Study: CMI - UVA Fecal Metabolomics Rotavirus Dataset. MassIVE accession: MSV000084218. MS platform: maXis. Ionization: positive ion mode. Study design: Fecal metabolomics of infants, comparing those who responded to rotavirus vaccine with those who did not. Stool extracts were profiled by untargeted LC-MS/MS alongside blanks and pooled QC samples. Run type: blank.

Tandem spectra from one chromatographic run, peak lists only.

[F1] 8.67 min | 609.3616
83.0250	4
85.0991	4
115.0524	3
128.9859	3
163.1091	4
163.1497	4
199.1234	5
225.0632	4
239.0888	4
242.0320	4
250.1815	5
262.2524	14
263.2635	3
265.2483	5
279.1148	3
280.2664	4
301.1587	4
305.2200	4
311.3033	6
331.1335	4
403.1967	4
478.2192	4
572.5490	4
573.5436	4
607.3614	4
607.3971	4
607.4582	4
609.3603	100

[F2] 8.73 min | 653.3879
75.0289	5
115.9629	6
117.9594	5
118.0668	5
118.0882	6
151.1128	5
170.9909	5
174.9918	6
184.0752	5
214.0894	5
233.2218	5
243.1270	7
266.2590	5
286.2276	5
333.1557	5
337.1076	89
337.1668	12
338.1082	19
339.1070	7
339.1683	7
343.2247	5
351.3061	6
389.2526	5
429.2267	5
496.3194	5
561.5296	5
651.5226	7
653.3873	100

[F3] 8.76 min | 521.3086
89.0610	5
93.0718	11
109.0612	5
111.0406	7
125.1377	7
126.0284	5
153.0559	8
153.9961	7
155.1717	7
181.0536	7
181.0835	7
183.0610	5
191.0008	4
214.9810	6
222.1171	5
223.0605	7
227.1004	5
282.2842	6
296.9206	7
299.0709	9
304.1994	5
350.1915	7
353.1216	6
363.3274	4
365.1663	5
476.3890	6
493.9767	5
521.3092	100

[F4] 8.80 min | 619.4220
83.0850	20
121.0997	16
153.0219	20
154.9883	15
169.0159	15
185.0124	16
189.0067	38
191.0008	25
197.0637	18
203.0207	26
211.0072	16
213.0241	19
229.0360	21
247.9298	19
289.9462	20
290.9285	16
321.2842	18
333.1276	20
337.1669	100
338.1781	38
339.1630	26
351.9648	15
413.9755	18
477.9803	17
540.0071	18
558.0019	25
617.5242	25
619.4171	16

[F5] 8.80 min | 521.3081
93.0692	7
106.0731	11
120.0023	7
123.0388	7
126.0307	5
132.1025	5
151.0960	5
153.9953	6
192.9342	5
199.1465	5
207.0362	6
222.1006	5
223.0556	7
223.1255	5
225.0423	5
236.2495	6
240.0928	5
241.2221	10
255.1198	6
266.9925	5
283.0299	5
299.0648	8
365.1377	5
421.2284	9
461.3508	6
461.8379	5
519.4494	5
521.3127	100

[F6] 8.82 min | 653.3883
101.0596	4
119.0816	4
121.0143	4
123.0366	5
167.0011	4
176.1383	5
177.1745	4
199.0295	4
210.0843	4
211.0785	5
228.1024	7
229.1090	4
265.2467	4
287.1090	4
310.3060	4
337.1049	90
337.1648	8
337.2432	4
338.1064	14
338.1768	6
339.1680	4
357.2195	4
378.2187	4
515.1823	5
573.3129	4
589.5750	4
650.5057	5
653.3870	100

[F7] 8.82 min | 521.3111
75.0437	7
95.0822	8
113.0580	7
118.0720	7
121.0657	8
133.0978	6
139.0373	6
151.1409	7
155.0058	6
163.0730	6
169.9546	6
173.0616	6
179.9355	6
186.0746	6
207.0335	7
209.1584	7
225.0421	14
241.2173	6
244.9948	8
249.2240	6
263.2380	8
269.0963	7
299.0560	15
309.1279	6
336.2317	7
395.3974	7
500.8792	6
521.3068	100

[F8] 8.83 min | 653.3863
81.0692	4
99.0822	4
119.0840	5
147.1205	5
171.0036	4
184.9833	4
191.0350	4
195.0653	4
225.0077	4
225.0455	4
253.0703	4
265.0919	5
267.0905	4
288.1107	5
308.2655	5
311.1523	4
334.1777	8
337.1050	82
337.1697	19
338.1123	10
338.1646	5
339.1645	4
522.3317	6
617.3557	4
634.6299	4
636.5925	4
650.5037	4
653.3905	100

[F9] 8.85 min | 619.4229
123.1154	11
125.1330	10
151.0043	10
163.1509	10
164.9948	14
169.0161	10
174.9911	33
186.7792	9
189.0056	26
191.0042	12
193.0052	12
199.0211	13
212.0292	10
230.9259	10
246.9183	9
253.0578	11
254.9205	11
265.2496	11
267.0900	13
269.1078	9
321.2799	15
323.2950	50
337.1687	100
338.1724	20
339.1631	39
393.9765	15
617.4167	12
617.5123	25

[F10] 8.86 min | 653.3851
85.0999	5
90.0564	5
120.9743	5
137.1086	11
138.0803	6
139.0338	5
140.9825	8
148.9868	5
174.9878	8
175.1320	5
177.0102	5
180.0369	6
234.8293	6
237.1094	6
261.2566	5
304.2356	5
311.1510	6
337.0544	5
337.1074	100
337.1719	13
338.1076	15
339.1731	7
343.2378	6
371.0434	7
403.1845	5
608.3838	4
651.6801	7
653.3862	89

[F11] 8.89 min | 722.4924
147.1178	6
188.8770	6
216.9125	8
225.0547	6
251.0512	10
252.0486	9
327.0768	62
328.0844	18
383.1444	15
384.1472	8
439.2024	82
440.2054	32
441.2079	6
455.0954	6
456.1014	7
495.2657	100
496.2765	30
497.2660	10
498.2814	15
551.3265	19
552.3383	12
607.3956	49
608.3876	7
663.4499	97
664.4578	52
665.4624	6
685.4316	26
686.4402	8

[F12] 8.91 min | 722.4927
130.9995	4
215.1229	4
251.0476	8
307.1082	4
327.0787	60
328.0814	12
347.9523	3
383.1419	21
439.2012	43
440.2072	13
441.2116	5
470.0933	3
495.2670	66
496.2704	30
544.1019	3
551.3338	10
552.3292	8
607.2974	3
607.3920	32
607.4639	4
608.3957	12
609.4075	5
663.4559	100
664.4556	47
665.4515	7
666.4523	4
685.4318	16
686.4356	9

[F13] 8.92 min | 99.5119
78.9952	19
88.0041	63
89.0027	14
97.0087	100
98.0077	31

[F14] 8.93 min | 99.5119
79.9952	14
83.9370	8
88.0038	73
89.0044	22
97.0089	100
98.0118	28

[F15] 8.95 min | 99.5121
79.9984	8
84.0014	7
84.9478	15
88.0034	53
88.1154	4
97.0092	100
97.9910	10

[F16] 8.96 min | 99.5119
78.9978	47
82.0621	6
83.9946	4
88.0021	28
89.0002	51
97.0093	100
97.9522	8
98.0070	25

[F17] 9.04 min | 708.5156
111.1205	16
117.0908	22
152.9991	17
190.9035	19
232.1165	13
283.2692	14
307.1085	13
327.0777	63
365.1400	35
366.1408	25
376.9968	17
383.1436	24
387.1902	16
396.1892	17
439.2012	65
495.2598	86
496.2849	32
551.3270	43
607.3958	19
608.3885	29
663.4631	72
664.4609	56
665.4631	23
705.5646	62
706.1480	31
706.3921	19
706.4837	100
706.5669	66

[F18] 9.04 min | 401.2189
115.0542	9
117.9565	9
117.9830	8
129.0744	9
143.0064	10
157.0993	8
163.0754	14
165.0725	9
187.0058	9
197.0839	12
197.9904	9
218.0397	8
265.0586	8
271.0356	9
272.1257	9
291.0845	9
313.1936	10
318.8039	9
352.6798	100
353.1798	28
353.6768	45
354.1799	11
355.1717	10
355.8304	22
364.1514	16
386.0383	11
399.2641	35
399.3117	24

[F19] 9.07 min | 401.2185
89.0541	16
98.0342	17
109.0664	18
121.0646	17
125.0966	14
162.9608	15
165.0732	15
169.0251	13
173.9940	13
180.9776	19
191.1395	26
197.0746	15
207.9811	14
215.0387	22
216.9936	19
218.0355	20
225.9255	15
227.0108	13
250.0697	13
257.0830	14
262.0446	15
276.1224	13
328.0345	16
352.6768	100
353.6830	52
354.1827	24
381.0462	16
399.3163	27

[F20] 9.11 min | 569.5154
81.0676	4
83.0836	4
85.0999	4
109.0990	7
111.0784	4
135.1160	7
236.2370	43
237.2412	6
247.2428	10
252.2662	15
254.2547	5
255.2555	4
264.2693	100
265.2683	23
266.2545	5
282.2776	19
283.2805	5
300.3086	5
323.2894	8
341.3111	7
518.5143	4
530.5200	6
548.5435	23
549.5472	23
566.3430	19
566.4382	4
567.3471	10
567.4809	4

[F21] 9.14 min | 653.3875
95.0868	3
117.0927	3
123.1249	3
146.9951	2
147.0668	4
165.0755	2
175.1317	3
186.1266	3
190.9021	3
210.0884	2
251.1302	4
262.2548	4
297.1633	3
307.2661	3
308.2636	3
322.9149	2
337.1057	53
338.1043	8
339.1154	4
345.2051	3
403.1651	2
483.2433	3
577.1471	2
607.3815	3
636.5983	10
636.9399	3
637.6000	5
653.3882	100

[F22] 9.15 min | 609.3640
85.0304	3
98.0613	4
101.0617	3
133.0828	5
137.1325	3
162.9906	3
182.9705	3
191.1060	3
199.0368	4
199.0524	4
202.0775	3
203.0024	4
215.1762	3
218.8015	3
225.0396	3
244.0943	4
271.1519	4
301.2401	3
335.1790	4
359.1813	6
420.7954	4
423.2167	4
441.3135	3
500.2856	3
505.7597	4
581.5432	3
589.5425	3
609.3612	100

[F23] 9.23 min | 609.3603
111.0420	3
133.0990	3
137.1301	3
140.0488	4
157.1010	3
167.1121	3
174.9923	3
197.1031	3
201.0255	3
206.2050	3
226.1157	3
227.0398	3
227.0941	3
235.0976	3
243.1217	4
253.0975	3
257.1424	4
269.1350	4
292.1692	4
305.0381	4
309.1502	3
431.2562	3
464.6897	3
563.3432	5
606.0799	3
606.4476	3
607.4991	4
609.3636	100

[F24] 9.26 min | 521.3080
79.0532	7
123.0407	5
123.0815	10
133.0617	5
148.0736	5
189.0065	5
192.9945	5
195.1174	6
199.0884	6
208.0221	6
209.0234	5
219.8795	7
223.0698	10
225.0395	8
230.8772	5
245.1207	5
261.8901	9
294.8599	5
295.1238	5
296.1515	6
300.0804	5
310.9844	5
353.1532	10
379.9529	6
443.2415	6
462.4579	6
519.4421	44
521.3090	100

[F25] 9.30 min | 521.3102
95.0472	5
97.1002	5
113.0958	5
130.0904	5
137.0524	6
139.1417	5
153.0552	5
167.0506	5
207.0325	6
223.0644	4
225.0437	7
243.0764	5
245.9874	5
260.8376	5
271.1111	5
277.1220	5
281.0606	5
282.9980	5
291.1232	5
299.0631	12
314.1426	6
337.2393	5
391.2022	5
399.0202	5
474.1938	5
518.4072	7
519.4379	24
521.3085	100

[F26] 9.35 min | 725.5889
117.9568	3
137.0591	4
179.0680	3
184.8867	3
235.0924	4
254.1956	3
255.2156	3
267.1190	3
284.2670	5
293.0712	3
327.0758	11
339.3067	3
356.2485	3
365.1396	4
386.7559	3
397.3867	3
400.4194	3
409.1517	3
440.2043	3
447.2910	3
495.2621	4
607.3356	3
608.4059	5
663.4515	4
664.4578	6
718.7777	3
723.5687	5
725.5922	100

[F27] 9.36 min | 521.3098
109.0975	4
123.1175	4
126.0286	4
130.0650	4
149.0789	4
156.9806	5
159.0919	3
170.0537	9
177.1725	4
179.1384	5
180.9898	4
207.0318	6
210.0917	5
223.0683	4
225.1976	3
268.2979	7
269.1278	3
285.8144	5
291.0041	5
299.8653	5
311.1870	4
329.9595	5
341.1846	4
350.1707	5
403.2325	4
415.0406	5
492.6517	4
521.3079	100

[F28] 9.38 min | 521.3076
91.0351	5
91.0633	6
101.0682	5
116.9865	6
123.0457	4
123.0774	5
144.0077	5
156.1112	5
164.1180	4
171.0125	5
183.1045	4
191.0033	5
207.0332	4
218.8392	4
223.0649	15
225.0523	7
231.0995	6
235.0305	5
246.9349	5
268.3038	6
293.1001	5
299.0615	19
302.0629	5
473.1238	4
476.4009	5
476.6990	5
519.2888	6
521.3132	100

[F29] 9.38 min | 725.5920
91.0546	3
115.0775	4
120.0791	4
131.0845	3
149.0371	3
154.0208	3
180.0887	3
198.0396	3
251.0490	3
253.0639	3
270.1046	4
291.2159	3
301.0785	3
309.2900	3
357.1940	3
365.1469	3
381.1973	3
384.7614	3
439.2156	4
495.2605	15
607.3793	9
608.3952	4
663.4562	15
664.4516	4
665.4667	3
675.3945	3
717.7930	3
725.5915	100

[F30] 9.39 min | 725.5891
85.0994	4
99.0430	3
99.0822	5
120.0805	4
127.0530	4
137.0587	5
147.9703	4
150.0586	3
171.0978	4
232.2575	4
253.0460	4
253.1367	3
266.9929	4
299.2664	4
313.2114	3
379.2469	3
384.2294	5
439.2096	4
440.2042	4
444.3269	4
444.3520	4
450.3271	4
494.3163	4
607.3933	6
663.4485	7
664.3889	4
664.4319	3
725.5922	100

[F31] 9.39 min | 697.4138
83.0475	4
87.0558	5
117.0905	5
135.1116	6
145.0856	5
149.0507	6
185.1645	6
186.1243	4
193.1186	5
197.0976	8
201.1043	5
207.0284	5
220.0190	5
235.1348	5
239.0385	5
245.2211	4
271.1123	4
272.1577	4
309.1537	4
335.2000	5
339.1122	6
445.1021	5
658.8776	4
680.5734	5
680.6188	9
681.6154	6
693.5551	6
697.4095	100

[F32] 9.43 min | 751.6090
86.0966	4
87.0434	7
99.0783	4
101.0982	4
108.0864	7
115.0804	4
117.0924	10
137.1124	4
157.1284	3
175.1344	10
179.0675	4
193.0875	3
215.8246	4
225.0345	5
283.2713	4
284.2592	5
311.1739	4
389.0656	4
447.2881	4
487.3172	4
505.3452	6
596.0669	4
603.3984	3
679.4529	5
690.9606	4
748.0504	4
749.5687	5
751.6061	100

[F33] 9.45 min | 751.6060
87.0427	6
99.0803	11
109.0708	3
114.0891	3
115.0736	4
118.0936	5
123.0388	4
166.1295	3
171.1179	3
174.9976	3
175.1315	8
186.1287	3
195.1497	6
213.1192	3
215.1410	3
223.0027	3
233.1740	5
253.1987	4
283.2729	6
284.2633	3
398.2702	3
430.2927	3
449.3188	3
469.3598	5
496.8389	4
505.3372	4
679.4540	3
751.6052	100

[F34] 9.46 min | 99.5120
83.9957	12
88.0031	76
89.0013	10
93.0015	7
97.0095	100
98.0076	47

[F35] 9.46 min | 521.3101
93.0296	3
96.0880	4
102.0645	4
115.9650	4
121.1024	7
123.0794	6
143.1135	6
155.0340	5
163.0034	4
167.0721	4
185.1118	4
191.0039	4
223.0636	7
225.0469	7
227.0421	4
241.2752	7
245.2256	7
249.7778	4
263.2300	7
265.0343	5
268.2945	10
281.0504	5
299.0583	6
300.0581	6
307.1026	4
325.3163	4
375.9538	4
521.3093	100

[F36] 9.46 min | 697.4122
80.9518	4
99.0806	3
142.0741	3
146.1034	4
156.1865	5
167.1144	6
183.0582	7
189.0011	4
200.1032	4
207.1005	5
248.9922	5
257.1307	5
258.1533	4
265.9040	4
289.1774	4
298.2507	4
299.0648	4
308.1163	4
448.2146	4
451.1883	5
463.3195	4
489.3192	4
585.2939	4
652.4184	5
680.5953	6
695.2435	5
695.5102	5
697.4120	100

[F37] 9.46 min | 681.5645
85.1014	3
86.0950	6
88.0453	3
89.0630	4
108.0415	3
108.0872	3
115.0755	5
186.1182	3
193.1963	4
200.9819	4
211.0957	3
239.0928	6
245.2379	3
263.2413	4
283.2597	3
295.1454	4
337.1043	9
350.3382	3
365.1341	23
366.1472	7
379.3340	3
396.3466	17
396.9676	3
424.0108	4
623.4152	3
637.5478	3
679.5635	3
681.5654	100

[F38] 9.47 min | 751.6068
95.0860	6
99.0801	4
101.0960	4
108.0847	3
108.9298	3
115.0745	4
117.0892	5
118.0945	6
131.9887	3
152.9950	3
159.1430	4
175.1374	3
207.1454	3
211.0974	2
212.1575	3
215.1515	5
235.1650	3
265.1336	3
283.2664	6
284.2584	3
310.2850	3
334.7301	3
347.0919	3
527.3623	3
563.3674	4
749.4286	4
749.5124	4
751.6057	100

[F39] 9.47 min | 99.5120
79.9962	6
83.9965	7
88.0027	36
97.0089	100
98.0063	15

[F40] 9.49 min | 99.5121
80.9313	8
83.9999	14
88.0037	78
93.0026	9
97.0092	100
98.0036	25

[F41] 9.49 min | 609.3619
81.0685	3
83.0848	3
91.0555	3
97.0644	5
97.0997	9
111.1145	5
140.0825	3
151.1482	4
224.2337	3
236.2399	7
247.2428	6
264.2711	13
265.2580	15
266.2515	5
283.2676	16
285.0076	3
290.0867	4
311.2943	17
497.2330	3
562.5526	3
563.5492	3
574.5322	3
574.5778	4
575.5427	3
592.5711	4
594.5872	3
606.5068	3
609.3607	100

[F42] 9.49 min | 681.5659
86.0981	7
95.0812	3
108.0865	2
132.1036	7
133.0910	2
162.9942	2
165.0899	3
171.9843	2
220.0843	2
237.1055	3
255.1243	3
267.0239	2
284.2666	4
337.1093	9
338.1113	2
339.1720	3
341.9477	2
365.0752	2
365.1393	27
366.1461	4
396.2489	2
396.3452	12
397.3589	3
400.2576	2
478.7270	2
495.2516	2
637.4422	3
681.5620	100

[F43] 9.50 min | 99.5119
79.0005	19
88.0046	56
89.0046	13
92.9477	9
97.0089	100
97.1088	7
98.0062	12

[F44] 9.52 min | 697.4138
83.0716	5
95.0082	5
115.9592	4
117.0900	5
120.0853	6
123.0418	5
125.0590	4
137.0577	5
149.0460	6
161.0915	4
183.0641	5
186.1273	5
195.0973	4
207.0096	6
212.8742	5
213.1139	5
258.1035	4
260.9652	5
270.0959	6
321.9411	4
333.1115	6
344.9263	6
355.2875	5
369.3595	6
463.2165	7
521.2228	5
694.4441	7
697.4138	100

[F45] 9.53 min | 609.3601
97.0668	3
107.0840	4
109.1008	4
121.1044	4
123.0797	4
203.0524	3
209.1558	2
224.2382	4
236.2362	8
253.1098	4
264.2678	3
265.2718	3
271.1181	3
274.9485	2
287.1044	2
287.1606	3
310.3057	4
311.2928	2
317.0356	2
534.5076	2
574.5396	5
594.5809	3
606.4032	3
606.5224	6
607.4755	3
607.5056	3
607.5835	4
609.3633	100

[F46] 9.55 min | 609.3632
90.0662	3
95.0839	3
133.0739	3
147.1165	2
148.0791	2
169.0487	3
180.9864	2
207.0977	2
209.1210	3
219.1357	3
235.1089	3
236.1808	2
236.2367	15
250.2522	6
283.2592	3
299.7770	2
310.3279	3
323.2977	3
326.3107	3
343.0811	2
353.3452	2
530.5349	2
565.3386	3
574.5394	3
592.5707	5
594.6089	3
607.5640	5
609.3654	100

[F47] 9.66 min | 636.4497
153.0175	17
157.0067	20
160.9862	13
161.1374	14
167.0368	37
170.9960	12
183.1371	13
184.9829	20
185.0119	21
189.0087	23
199.0292	24
201.0192	20
203.0240	29
213.0395	22
231.0565	13
237.1182	17
239.0596	19
248.2151	13
259.0451	17
262.2596	14
283.2709	25
284.2617	16
336.1508	18
339.1871	97
340.1867	12
341.1827	84
357.1950	100
359.1831	29

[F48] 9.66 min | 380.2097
112.9872	52
130.9999	47
140.9851	25
143.0047	54
152.9958	41
154.9847	28
155.0182	32
164.9989	31
174.0644	26
174.9905	100
181.0503	30
184.9839	32
185.0109	64
186.9885	25
189.0060	74
191.0028	27
199.0264	38
203.0238	90
205.0167	35
209.0171	23
217.0383	31
223.1054	24
283.1252	24
337.1558	43
339.1797	97
340.1777	23
341.1936	31
357.1849	32

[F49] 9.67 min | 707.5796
81.0279	3
87.0426	10
93.9260	2
97.0650	2
99.0789	5
108.0856	11
116.0772	3
117.0901	10
125.1318	2
148.0622	3
175.1369	6
186.1292	3
195.1494	6
233.1786	9
278.2485	3
283.2019	2
283.2647	4
296.2437	3
299.0670	2
309.2816	3
310.2929	4
335.2800	2
440.2229	3
483.3506	3
503.3098	3
671.7524	3
705.4881	4
707.5830	100

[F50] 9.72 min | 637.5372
83.0844	4
109.1039	7
140.9881	9
147.1164	9
150.1083	4
152.9929	5
163.1537	4
167.0359	6
180.9922	4
184.9842	8
185.0109	14
187.0535	4
189.0079	7
201.1641	4
219.0410	6
227.0562	4
262.2546	5
283.2669	4
309.2944	4
310.2929	4
339.1825	18
341.1738	8
357.0808	5
357.1960	8
359.1949	5
371.2326	4
437.3347	6
637.5385	100

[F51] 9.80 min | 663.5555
77.0356	2
122.0974	2
149.0426	3
169.0151	3
174.9920	2
199.0288	2
213.0523	2
215.0464	3
217.1797	2
229.0635	2
284.2769	3
327.0800	4
334.1960	3
339.1807	8
341.1806	4
357.2002	4
360.8028	2
383.1468	3
407.3592	2
439.2039	4
440.1995	3
495.2675	4
551.3239	4
607.3788	3
661.4306	2
661.4600	3
661.5303	3
663.5519	100
